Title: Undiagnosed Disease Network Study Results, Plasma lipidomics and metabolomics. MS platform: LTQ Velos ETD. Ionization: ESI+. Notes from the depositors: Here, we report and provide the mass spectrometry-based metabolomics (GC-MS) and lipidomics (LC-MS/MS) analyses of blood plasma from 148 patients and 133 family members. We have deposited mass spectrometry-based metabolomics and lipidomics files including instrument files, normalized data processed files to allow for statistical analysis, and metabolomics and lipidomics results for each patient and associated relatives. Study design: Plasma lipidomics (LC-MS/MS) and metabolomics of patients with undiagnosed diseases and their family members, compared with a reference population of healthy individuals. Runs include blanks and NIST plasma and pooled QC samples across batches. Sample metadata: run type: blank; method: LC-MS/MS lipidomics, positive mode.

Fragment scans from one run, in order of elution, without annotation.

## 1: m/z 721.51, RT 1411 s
# Peak m/z,I [%]
283.330,14
465.323,21
479.359,15
591.384,46
607.455,17
633.516,17
645.325,19
647.538,34
661.478,94
663.551,36
694.729,27
702.799,34
703.678,100
704.611,38

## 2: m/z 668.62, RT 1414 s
# Peak m/z,I [%]
283.264,100
284.267,7
311.295,100
312.298,8
668.620,72

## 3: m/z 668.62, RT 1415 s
# Peak m/z,I [%]
283.273,88
311.305,100
311.931,3
358.328,2
386.336,3
650.560,2

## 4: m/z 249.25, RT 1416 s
# Peak m/z,I [%]
118.132,29
123.131,1
132.138,100
189.187,3
203.158,3
207.187,3
213.251,1
221.263,1
231.204,15
232.234,1

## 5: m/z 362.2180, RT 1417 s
# Peak m/z,I [%]
97.105,13
99.134,10
101.132,7
113.140,14
156.917,10
181.051,7
232.185,8
243.271,7
302.235,7
303.370,6
326.282,10
327.290,17
344.260,59
345.169,100

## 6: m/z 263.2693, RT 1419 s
# Peak m/z,I [%]
132.137,100
146.156,3
203.055,1
205.115,1
217.219,2
235.137,1
245.189,10

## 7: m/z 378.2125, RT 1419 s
# Peak m/z,I [%]
97.064,85
99.044,100
101.059,48
113.059,54
115.075,56
131.070,47
141.091,56
142.098,51
323.245,26

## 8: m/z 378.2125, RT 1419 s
# Peak m/z,I [%]
97.109,13
99.072,28
101.110,13
111.079,12
113.096,17
123.085,21
141.143,18
157.070,31
248.213,16
318.157,21
319.188,11
343.149,13
360.165,100
361.128,82

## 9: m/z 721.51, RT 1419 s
# Peak m/z,I [%]
105.135,27
109.102,32
123.041,50
143.880,23
146.071,29
197.075,25
283.263,100
284.266,50
293.153,25
310.853,24
319.940,23
464.306,27
469.274,21
613.219,25

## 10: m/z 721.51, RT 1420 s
# Peak m/z,I [%]
465.136,21
491.140,20
549.306,19
591.228,36
607.432,22
647.331,24
661.474,71
663.249,59
675.523,22
685.563,23
694.613,24
703.059,65
703.706,100
704.553,32

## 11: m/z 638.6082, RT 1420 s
# Peak m/z,I [%]
283.263,100
311.295,100
638.608,35

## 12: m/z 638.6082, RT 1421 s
# Peak m/z,I [%]
283.310,86
311.335,100
328.313,3
356.409,4
582.292,2
620.613,7
621.569,2

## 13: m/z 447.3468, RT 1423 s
# Peak m/z,I [%]
85.109,30
86.107,9
99.068,21
141.088,91
142.127,47
148.999,10
289.209,53
290.150,100
307.159,18
308.172,24
318.277,7
413.282,9
430.369,17
431.233,30

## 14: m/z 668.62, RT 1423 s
# Peak m/z,I [%]
283.264,97
311.295,100
668.619,75

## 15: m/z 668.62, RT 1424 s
# Peak m/z,I [%]
283.278,87
311.320,100
358.381,2
386.453,3
650.605,4
651.541,1

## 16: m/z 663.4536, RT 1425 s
# Peak m/z,I [%]
280.264,5
309.279,6
311.295,6
395.265,4
439.204,7
440.206,11
495.266,40
496.270,100
551.329,20
552.332,80
607.395,2
608.395,25
629.535,2
647.546,5

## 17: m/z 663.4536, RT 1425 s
# Peak m/z,I [%]
551.327,4
552.353,12
607.653,17
608.443,100
609.155,3
629.597,4
646.597,9
647.530,6

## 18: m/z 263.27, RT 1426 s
# Peak m/z,I [%]
104.992,2
132.138,100
146.154,2
245.153,2

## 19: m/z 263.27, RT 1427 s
# Peak m/z,I [%]
132.084,100
146.112,3
205.151,1
217.177,2
245.175,10
246.074,1

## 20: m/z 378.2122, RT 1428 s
# Peak m/z,I [%]
97.116,15
99.093,30
101.123,19
111.138,16
113.136,17
123.133,12
141.079,15
157.118,18
248.152,16
318.230,17
342.288,11
343.263,16
360.271,100
361.310,57

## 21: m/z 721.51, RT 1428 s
# Peak m/z,I [%]
95.085,65
96.020,29
122.080,42
123.041,50
124.043,31
195.099,37
202.016,30
283.263,100
307.938,32
413.674,31
424.999,32
523.583,36
550.101,36
606.969,31

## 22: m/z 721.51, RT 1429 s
# Peak m/z,I [%]
283.266,16
451.350,16
477.319,17
591.399,36
605.513,17
633.482,17
647.500,16
661.570,88
663.524,40
685.507,21
694.690,19
703.026,32
703.654,100
704.582,29

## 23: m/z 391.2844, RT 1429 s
# Peak m/z,I [%]
113.098,40
114.110,18
149.018,100
149.993,53
167.020,19
168.025,9
261.153,11
262.179,25
279.156,58
280.141,89
332.244,12
357.195,21
374.299,59
375.192,47

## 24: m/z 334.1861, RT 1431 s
# Peak m/z,I [%]
99.132,17
101.125,17
109.140,13
113.104,12
149.060,17
157.076,13
169.134,12
215.236,29
257.152,12
274.195,17
276.178,12
299.196,15
316.178,86
317.164,100

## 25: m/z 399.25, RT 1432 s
# Peak m/z,I [%]
199.068,15
225.200,1
255.166,2
267.166,1
299.175,100
311.244,1
339.127,2
353.284,2
363.295,1
381.264,8

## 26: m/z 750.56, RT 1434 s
# Peak m/z,I [%]
283.249,27
493.538,23
523.537,58
524.598,19
537.503,23
620.468,24
652.611,30
689.808,23
690.574,67
692.422,32
714.037,27
731.821,42
732.697,100
733.548,54

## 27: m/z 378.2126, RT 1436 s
# Peak m/z,I [%]
99.112,10
101.123,5
113.051,6
115.077,6
139.125,3
141.139,5
156.987,8
248.199,6
318.248,6
342.325,3
343.208,6
360.205,30
361.193,21
378.217,100

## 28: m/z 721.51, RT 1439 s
# Peak m/z,I [%]
106.103,41
109.063,43
123.042,49
123.118,67
125.060,40
157.970,39
171.102,42
177.171,44
283.265,100
286.870,48
361.792,38
490.855,56

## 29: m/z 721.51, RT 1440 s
# Peak m/z,I [%]
449.185,18
491.347,18
591.379,46
633.348,20
647.365,24
660.783,23
661.496,100
662.810,19
663.473,35
685.434,22
694.665,27
702.748,38
703.577,96
704.503,35

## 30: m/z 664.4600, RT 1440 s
# Peak m/z,I [%]
280.264,4
309.279,6
311.295,5
395.264,4
440.207,3
495.266,24
496.270,58
551.329,23
552.332,100
607.392,6
608.395,57
629.535,5
647.547,11
664.460,11

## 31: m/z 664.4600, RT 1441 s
# Peak m/z,I [%]
309.264,1
311.305,1
551.432,2
552.377,11
607.602,19
608.449,100
629.562,5
646.616,8
647.561,6

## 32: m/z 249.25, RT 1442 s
# Peak m/z,I [%]
118.140,29
132.152,100
161.174,2
187.188,2
189.189,2
191.108,2
203.166,3
205.194,1
207.128,3
213.182,1
221.144,2
231.132,16
232.089,1

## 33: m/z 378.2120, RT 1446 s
# Peak m/z,I [%]
97.053,34
99.037,37
101.056,19
113.020,18
115.072,27
123.128,22
157.101,21
248.204,22
318.121,28
334.237,18
343.165,24
359.177,18
360.228,100
361.199,90

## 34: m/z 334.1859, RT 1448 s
# Peak m/z,I [%]
97.122,22
101.137,26
111.132,15
113.109,18
115.107,14
149.164,16
167.041,15
171.079,16
215.145,36
274.148,37
276.082,13
299.160,15
316.147,81
317.137,100

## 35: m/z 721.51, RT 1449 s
# Peak m/z,I [%]
283.270,17
405.247,15
465.240,21
477.375,18
591.319,47
645.227,17
647.495,17
661.444,91
663.573,25
685.446,16
694.589,29
702.868,39
703.623,100
704.518,34

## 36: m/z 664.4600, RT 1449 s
# Peak m/z,I [%]
280.264,3
309.279,5
311.295,5
395.265,4
440.208,3
495.266,24
496.270,57
551.329,24
552.332,100
607.391,6
608.395,58
629.536,3
647.547,11
664.460,11

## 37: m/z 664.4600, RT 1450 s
# Peak m/z,I [%]
551.400,3
552.375,11
607.579,18
608.466,100
629.585,5
646.638,9
647.586,6

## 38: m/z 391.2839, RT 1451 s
# Peak m/z,I [%]
113.095,39
149.031,97
150.050,59
167.135,19
168.102,11
261.279,14
262.120,18
279.137,52
280.209,100
332.209,8
333.244,9
357.252,20
374.285,57
375.225,50

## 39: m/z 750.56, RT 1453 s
# Peak m/z,I [%]
494.451,21
523.597,41
524.534,27
620.488,22
652.606,23
662.616,23
689.708,39
690.557,79
692.747,43
715.608,29
731.843,57
732.690,100
733.655,55
741.554,22

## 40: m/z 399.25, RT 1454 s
# Peak m/z,I [%]
199.047,15
225.096,1
255.189,2
267.096,1
296.308,1
299.160,100
311.142,1
339.225,2
353.309,2
381.249,8
399.254,17

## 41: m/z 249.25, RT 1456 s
# Peak m/z,I [%]
118.125,30
121.071,1
132.104,100
161.146,1
175.092,1
189.107,3
191.185,2
203.202,3
205.113,1
207.177,2
221.170,2
231.150,17

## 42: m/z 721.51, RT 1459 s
# Peak m/z,I [%]
95.086,65
109.102,58
123.041,66
195.099,37
258.765,39
283.264,100
308.297,64
309.301,64
339.684,36
456.497,43
479.268,42
488.664,35
661.440,43
667.813,34

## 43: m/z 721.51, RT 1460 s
# Peak m/z,I [%]
465.399,11
477.495,12
575.378,11
591.391,35
633.478,15
645.468,12
647.410,12
661.428,60
663.408,21
685.374,17
694.705,14
702.742,39
703.650,100
704.615,22

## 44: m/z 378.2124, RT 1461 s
# Peak m/z,I [%]
97.065,100
99.044,96
100.874,44
101.059,69
115.075,48
122.073,43
123.080,65
139.076,48
157.087,52
243.061,42
272.827,42
341.034,42
350.974,45
360.325,50

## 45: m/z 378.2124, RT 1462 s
# Peak m/z,I [%]
99.028,25
113.106,20
115.079,25
123.092,18
141.056,15
157.090,21
248.193,21
318.282,26
319.173,10
320.349,10
342.133,11
343.201,15
360.291,100
361.214,64

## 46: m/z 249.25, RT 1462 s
# Peak m/z,I [%]
132.145,100
175.189,1
176.227,1
187.230,1
189.099,3
191.118,1
193.222,1
203.230,1
207.144,2
213.195,2
221.193,2
231.114,12
232.147,1

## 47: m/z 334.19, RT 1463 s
# Peak m/z,I [%]
97.126,14
99.129,12
101.134,25
111.058,13
115.118,17
149.087,21
167.152,16
169.204,13
171.091,34
215.138,37
274.180,25
299.166,15
316.334,100
317.177,56

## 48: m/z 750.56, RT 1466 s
# Peak m/z,I [%]
127.086,79
195.150,76
209.165,63
283.260,100
313.276,38
402.023,37
443.341,40
511.406,47
523.479,49
556.674,38
668.350,42
689.532,88
690.539,57
703.019,37

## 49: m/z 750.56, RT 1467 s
# Peak m/z,I [%]
523.540,21
620.574,16
652.667,24
663.639,17
665.453,18
687.557,15
689.659,24
690.593,33
692.597,28
706.505,16
715.432,21
732.083,20
732.763,100
733.703,38

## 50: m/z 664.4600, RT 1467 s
# Peak m/z,I [%]
280.264,4
309.279,4
311.294,4
395.265,6
440.206,3
495.266,25
496.270,60
551.329,25
552.332,100
607.391,6
608.395,62
629.535,7
647.546,14
664.460,12

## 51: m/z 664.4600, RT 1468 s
# Peak m/z,I [%]
551.470,3
552.385,12
606.865,1
607.649,16
608.476,100
609.253,2
629.601,7
645.855,2
646.671,10
647.571,8

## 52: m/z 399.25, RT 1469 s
# Peak m/z,I [%]
199.066,15
225.034,1
255.184,2
269.164,1
299.160,100
339.231,2
353.325,2
381.273,9

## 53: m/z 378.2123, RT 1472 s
# Peak m/z,I [%]
95.131,8
99.104,20
111.097,13
113.105,14
115.060,25
123.164,15
141.126,14
156.880,14
248.183,26
293.070,10
318.189,31
343.133,11
360.278,100
361.236,82

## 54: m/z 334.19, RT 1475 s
# Peak m/z,I [%]
99.052,15
101.081,30
111.119,14
115.087,11
157.133,17
169.117,15
171.114,22
215.107,25
274.230,24
288.274,12
298.085,11
299.091,15
316.206,100
317.152,78

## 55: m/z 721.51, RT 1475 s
# Peak m/z,I [%]
105.110,24
134.100,24
137.057,39
151.150,37
222.755,34
250.298,28
256.867,29
265.102,36
283.263,100
313.244,31
345.018,29
365.076,28
397.276,41
703.650,33

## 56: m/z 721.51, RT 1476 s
# Peak m/z,I [%]
283.343,14
437.353,16
533.432,19
591.458,38
594.505,13
633.473,14
647.355,14
661.640,63
663.655,21
685.265,17
694.702,17
702.990,48
703.635,100
704.553,32

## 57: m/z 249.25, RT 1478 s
# Peak m/z,I [%]
118.151,26
123.144,1
132.163,100
137.161,1
175.183,1
189.201,3
191.182,2
203.204,3
205.213,1
207.216,2
213.200,1
221.272,1
231.195,12
249.251,13

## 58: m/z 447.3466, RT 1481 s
# Peak m/z,I [%]
85.087,30
99.077,27
141.113,97
149.006,6
289.071,76
290.130,100
307.126,17
308.205,32
318.307,5
371.210,6
388.242,7
413.177,8
430.280,24
431.258,26

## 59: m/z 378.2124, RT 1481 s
# Peak m/z,I [%]
99.034,25
113.100,15
115.136,23
141.175,10
157.131,18
195.099,10
248.071,17
290.313,11
318.209,29
320.165,17
342.233,10
343.202,14
360.274,100
361.187,83

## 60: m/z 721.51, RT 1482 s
# Peak m/z,I [%]
99.043,51
109.101,56
123.042,67
136.118,40
209.085,38
231.261,42
283.264,100
308.208,39
391.209,41
487.668,38
644.466,39
647.005,40
676.901,51
689.965,40

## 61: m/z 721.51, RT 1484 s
# Peak m/z,I [%]
283.323,14
433.269,14
521.294,14
591.372,36
633.532,14
647.487,19
660.735,14
661.445,83
663.354,38
685.252,20
686.394,14
702.740,30
703.594,100
704.424,37

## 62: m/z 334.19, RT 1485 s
# Peak m/z,I [%]
97.136,13
99.116,14
101.098,22
113.098,15
115.110,12
123.112,13
157.155,14
171.217,13
203.240,11
215.186,25
274.194,14
292.223,12
316.211,100
317.192,99

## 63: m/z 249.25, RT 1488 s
# Peak m/z,I [%]
123.151,1
132.132,100
161.187,1
175.225,1
189.238,2
191.172,3
203.204,3
205.065,1
207.216,3
231.166,12

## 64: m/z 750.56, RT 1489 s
# Peak m/z,I [%]
523.498,12
620.550,17
662.418,11
665.293,22
676.635,14
687.647,10
689.884,20
690.693,39
692.649,14
704.865,13
715.504,18
731.992,29
732.752,100
733.648,34

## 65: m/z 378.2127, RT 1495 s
# Peak m/z,I [%]
97.064,45
99.044,100
101.059,38
113.059,41
115.075,59
141.091,48
149.992,36
265.108,32
303.201,28
311.010,30
318.307,29
318.966,29
360.184,28
360.261,36

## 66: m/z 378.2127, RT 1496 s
# Peak m/z,I [%]
95.132,11
99.072,31
113.076,20
115.081,18
123.148,13
141.150,13
157.073,16
195.217,10
248.242,11
318.244,34
334.261,10
343.151,14
360.171,100
361.259,55

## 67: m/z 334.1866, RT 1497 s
# Peak m/z,I [%]
97.131,13
99.124,16
101.107,13
111.087,9
123.109,9
157.169,11
169.181,14
171.162,18
215.193,34
274.160,16
276.170,10
299.259,9
316.280,100
317.163,73

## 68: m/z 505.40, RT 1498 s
# Peak m/z,I [%]
375.152,3
417.186,5
431.333,2
443.297,3
445.199,10
446.366,2
447.200,4
469.359,4
470.242,2
487.271,31
488.304,13
496.062,3
497.015,5
505.397,100

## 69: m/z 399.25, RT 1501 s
# Peak m/z,I [%]
199.074,15
225.151,1
255.167,2
269.192,1
296.335,1
299.148,100
299.809,2
339.314,2
353.347,2
381.261,9

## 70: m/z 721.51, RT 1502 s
# Peak m/z,I [%]
97.065,62
197.078,74
229.054,57
233.115,59
236.927,59
283.264,100
296.289,61
308.294,94
309.301,71
368.329,65
402.921,55
504.037,57
637.351,71
703.664,69

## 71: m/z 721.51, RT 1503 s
# Peak m/z,I [%]
521.492,11
575.410,12
589.400,10
591.472,21
633.550,9
647.631,12
661.534,39
663.484,20
675.584,11
677.283,12
685.375,10
702.680,32
703.671,100
704.709,23

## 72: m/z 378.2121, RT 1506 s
# Peak m/z,I [%]
95.086,58
97.065,100
99.044,99
101.059,65
109.065,37
109.102,35
113.060,58
115.075,83
141.092,49
142.099,40
323.800,37
360.186,42
360.215,51
360.277,46

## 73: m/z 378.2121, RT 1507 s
# Peak m/z,I [%]
97.109,22
101.079,13
111.126,12
112.969,11
115.027,18
122.984,11
157.114,16
248.105,11
318.063,28
320.130,11
342.222,11
343.183,12
360.226,100
361.237,63

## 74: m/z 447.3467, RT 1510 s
# Peak m/z,I [%]
99.120,26
100.114,7
141.076,97
142.118,50
149.049,8
289.180,75
290.173,100
307.213,20
308.211,29
318.275,5
388.294,5
413.306,8
430.396,22
431.225,29

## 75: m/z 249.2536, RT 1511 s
# Peak m/z,I [%]
118.157,29
132.137,100
175.182,1
189.173,2
193.247,1
203.254,3
205.179,1
207.185,2
213.262,1
221.152,2
231.177,11

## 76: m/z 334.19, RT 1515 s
# Peak m/z,I [%]
109.067,15
115.155,18
157.198,13
167.111,13
169.150,28
202.242,12
215.123,54
271.240,12
274.305,20
276.164,18
288.356,17
299.146,23
316.234,100
317.256,84

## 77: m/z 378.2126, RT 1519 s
# Peak m/z,I [%]
97.065,67
99.044,100
101.059,57
113.061,68
115.075,69
121.102,44
123.080,65
131.069,49
134.022,35
141.091,54
267.764,36
293.923,37
360.112,46
360.272,61

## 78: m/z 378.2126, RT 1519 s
# Peak m/z,I [%]
97.093,16
99.075,25
115.053,18
123.071,15
141.125,13
157.037,12
195.231,8
247.931,23
318.254,29
320.305,11
342.389,13
343.243,11
360.312,100
361.169,58

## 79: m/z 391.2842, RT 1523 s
# Peak m/z,I [%]
71.070,16
113.114,38
114.117,17
149.044,100
150.035,38
167.105,15
261.173,13
262.188,16
279.160,51
280.169,85
332.285,11
373.676,9
374.328,47
375.143,45

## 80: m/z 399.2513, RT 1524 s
# Peak m/z,I [%]
199.062,14
225.105,1
255.176,2
296.372,2
299.163,100
311.223,1
325.297,1
339.196,1
353.307,3
381.225,9

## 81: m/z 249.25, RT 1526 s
# Peak m/z,I [%]
118.119,25
132.084,100
187.207,2
189.123,2
193.102,1
203.166,1
205.225,1
207.036,2
213.093,2
221.145,1
231.115,12
232.144,1

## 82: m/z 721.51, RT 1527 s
# Peak m/z,I [%]
123.041,11
123.081,10
255.225,9
283.263,19
291.268,25
292.272,17
308.295,100
309.298,51
357.144,12
397.275,41
477.257,9
539.314,9
653.441,9
703.680,14

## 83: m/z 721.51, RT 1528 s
# Peak m/z,I [%]
397.297,7
454.404,14
455.548,8
591.447,8
595.494,7
647.377,7
660.799,5
661.588,16
662.789,5
663.435,9
685.423,7
702.762,53
703.698,100
704.635,10

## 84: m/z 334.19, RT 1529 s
# Peak m/z,I [%]
99.080,15
101.130,22
115.140,14
149.085,15
157.116,14
167.057,13
169.179,13
171.125,16
215.122,34
276.229,12
299.183,15
306.255,9
316.170,100
317.176,81

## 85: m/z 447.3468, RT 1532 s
# Peak m/z,I [%]
85.066,33
99.044,27
100.099,9
141.133,87
142.137,50
169.017,7
289.129,82
290.137,100
307.218,22
308.155,33
318.163,6
413.220,7
430.365,18
431.197,25

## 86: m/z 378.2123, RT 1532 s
# Peak m/z,I [%]
97.065,60
99.044,100
100.999,31
113.060,52
115.075,69
123.082,48
144.161,33
204.895,38
264.900,32
360.231,45

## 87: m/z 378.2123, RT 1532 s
# Peak m/z,I [%]
99.088,18
111.083,16
113.117,11
115.051,15
141.145,9
155.196,9
157.096,11
248.239,13
302.242,9
318.155,23
336.294,10
343.242,15
360.281,100
361.255,46

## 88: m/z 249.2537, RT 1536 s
# Peak m/z,I [%]
118.098,28
132.135,100
187.146,1
189.170,2
191.094,2
203.118,3
205.159,2
207.202,2
213.200,2
221.136,1
231.124,14
232.182,1

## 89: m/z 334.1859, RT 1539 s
# Peak m/z,I [%]
97.129,18
101.103,20
115.134,13
157.109,17
169.158,15
171.112,12
215.214,46
259.193,12
274.229,19
276.197,13
298.224,12
299.159,18
316.248,100
317.176,90

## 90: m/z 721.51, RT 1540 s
# Peak m/z,I [%]
454.351,7
455.419,8
465.271,6
533.337,6
591.429,12
595.382,14
647.405,9
660.874,6
661.573,33
663.477,12
685.404,10
702.711,47
703.649,100
704.504,20

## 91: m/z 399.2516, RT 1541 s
# Peak m/z,I [%]
199.070,15
225.141,1
255.167,2
267.130,1
296.307,1
299.142,100
339.229,2
353.321,2
381.305,8
